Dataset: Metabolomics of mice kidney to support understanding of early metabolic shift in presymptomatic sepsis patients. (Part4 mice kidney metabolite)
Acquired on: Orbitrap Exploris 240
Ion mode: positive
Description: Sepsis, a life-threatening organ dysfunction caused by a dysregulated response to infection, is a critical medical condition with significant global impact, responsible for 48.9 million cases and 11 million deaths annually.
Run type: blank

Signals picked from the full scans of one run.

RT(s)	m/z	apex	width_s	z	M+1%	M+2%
841	549.507	5.8e4	11	-	-	-
841	187.096	5.5e4	14	-	-	-
841	331.889	5.4e4	3	-	-	-
841	684.297	5.4e4	6	-	-	-
842	452.395	2.7e5	8	1	27	-
842	543.842	7.1e4	3	-	-	-
842	631.393	6.4e4	12	-	-	-
842	153.127	6.1e4	12	-	-	-
842	135.969	6.0e4	9	-	-	-
842	256.300	5.7e4	8	-	-	-
842	503.799	5.7e4	7	-	-	-
842	141.001	5.4e4	5	-	-	-
842	89.964	7.6e4	33	-	-	-
842	67.054	6.6e4	14	-	-	-
842	471.795	5.6e4	8	-	-	-
843	85.101	7.6e4	70	-	-	-
843	787.604	6.0e4	12	-	-	-
843	106.086	5.7e4	7	-	-	-
843	267.231	5.0e4	5	-	-	-
844	249.206	8.0e4	61	-	-	-
844	568.442	7.9e4	8	-	-	-
844	136.062	6.9e4	16	-	-	-
844	268.227	6.7e4	5	-	-	-
844	337.932	5.6e4	7	-	-	-
844	155.047	5.4e4	5	-	-	-
844	239.126	5.0e4	5	-	-	-
844	414.270	5.0e4	5	-	-	-
844	320.316	9.3e4	7	-	-	-
844	143.070	6.4e4	13	-	-	-
844	218.211	5.8e4	4	-	-	-
844	528.768	4.5e4	4	-	-	-
845	303.289	2.4e5	7	-	-	-
845	694.496	1.2e5	69	-	-	-
845	804.490	9.6e4	24	-	-	-
845	391.342	9.0e4	6	-	-	-
845	207.159	6.9e4	28	-	-	-
845	230.890	6.8e4	9	-	-	-
846	408.368	2.2e5	7	-	-	-
846	359.352	7.2e4	9	-	-	-
846	313.310	6.8e4	15	-	-	-
